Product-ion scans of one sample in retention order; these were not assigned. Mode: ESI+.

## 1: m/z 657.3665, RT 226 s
(657.3659,100)

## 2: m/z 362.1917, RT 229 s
(177.1104,13); (359.6859,16); (360.1767,15); (362.1917,100)

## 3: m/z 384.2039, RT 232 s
(133.0855,9); (177.1128,8); (381.6980,13); (384.2049,100)

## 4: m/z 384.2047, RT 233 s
(133.0867,6); (144.0759,6); (177.1099,6); (207.0580,6); (233.0679,7); (277.0937,8); (381.1939,7); (381.6997,6); (384.2040,100)

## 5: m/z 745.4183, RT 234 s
(177.1153,1); (745.4173,100)

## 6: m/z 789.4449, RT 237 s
(789.4452,100)

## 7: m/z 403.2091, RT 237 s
(133.0868,27); (144.0782,11); (145.0209,11); (174.0706,11); (177.1121,22); (189.0414,18); (196.0853,14); (207.0564,11); (218.1008,14); (233.0689,37); (240.1118,29); (251.0804,10); (262.1251,19); (277.0975,19); (303.1134,10); (321.1266,12); (381.1979,37); (381.6983,11); (403.2087,100)

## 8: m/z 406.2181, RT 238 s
(133.0879,6); (177.1107,5); (218.0978,8); (403.7062,6); (406.2180,100)

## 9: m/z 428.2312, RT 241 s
(144.0762,3); (177.1140,4); (196.0856,3); (233.0726,4); (251.0844,3); (425.2204,4); (425.7226,4); (426.2256,6); (428.2312,100)

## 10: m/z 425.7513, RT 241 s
(133.0866,63); (144.0777,48); (174.0747,69); (177.1121,82); (189.0430,46); (196.0878,46); (207.0520,53); (233.0724,58); (240.1084,100); (251.0832,60); (277.0961,53); (403.2068,60); (406.2224,33); (424.2393,38)

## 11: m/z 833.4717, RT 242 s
(133.0872,4); (833.4691,100)

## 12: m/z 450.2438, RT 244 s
(133.0872,4); (166.0919,4); (177.1134,4); (447.2398,5); (447.7336,7); (448.2313,5); (450.2429,100)

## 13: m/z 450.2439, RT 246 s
(144.0756,5); (166.0907,5); (177.1131,8); (447.2286,5); (447.7451,7); (448.2477,9); (450.2428,100)

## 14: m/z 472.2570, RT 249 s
(133.0854,8); (144.0769,4); (469.2446,7); (469.7435,11); (472.2569,100)

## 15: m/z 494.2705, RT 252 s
(133.0859,7); (144.0748,4); (177.1108,5); (491.7602,10); (494.2701,100)

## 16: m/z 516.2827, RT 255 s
(133.0871,7); (144.0773,8); (177.1174,6); (513.2812,7); (516.2814,100)

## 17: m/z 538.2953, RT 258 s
(133.0867,5); (177.1103,6); (538.2972,100)

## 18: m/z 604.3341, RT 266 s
(133.0842,10); (144.0779,7); (177.1118,7); (601.3203,7); (601.8279,6); (602.3300,6); (604.3326,100)

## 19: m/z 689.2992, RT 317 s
(689.2970,100)

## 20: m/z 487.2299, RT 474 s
(142.9371,10); (365.1429,8); (367.2809,9); (383.1552,8); (401.1725,7); (407.2697,4); (419.1772,14); (420.1751,5); (437.1892,5); (487.2292,100)

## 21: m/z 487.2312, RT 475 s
(133.0880,5); (142.9380,14); (367.2830,8); (383.1582,8); (401.1633,9); (407.2750,6); (419.1774,10); (437.1901,5); (487.2315,100)

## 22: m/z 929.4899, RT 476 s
(385.2926,100); (386.2952,26); (387.2962,5); (487.2308,28); (488.2339,6)

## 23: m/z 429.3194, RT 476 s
(309.2800,55); (310.2828,18); (429.3196,100)

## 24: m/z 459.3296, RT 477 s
(133.0844,4); (195.1225,6); (363.3055,6); (459.3284,100)

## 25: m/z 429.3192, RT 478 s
(309.2783,25); (310.2831,4); (429.3187,100)

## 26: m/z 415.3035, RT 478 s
(297.2785,19); (298.2827,5); (415.3028,100)

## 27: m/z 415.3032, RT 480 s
(136.9211,9); (145.1058,5); (154.9306,5); (169.0484,5); (297.2780,55); (298.2804,17); (415.3025,100)

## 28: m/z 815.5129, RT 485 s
(815.5103,100)

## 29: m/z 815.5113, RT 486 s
(815.5118,100)

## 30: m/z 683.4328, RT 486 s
(683.4334,100)

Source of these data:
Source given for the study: Homo sapiens
Mass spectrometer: maXis
Preparation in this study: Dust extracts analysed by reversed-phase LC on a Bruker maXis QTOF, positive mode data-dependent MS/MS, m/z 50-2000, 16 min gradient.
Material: child mattress dust
Health: asthma
Dataset: Mattress Dust
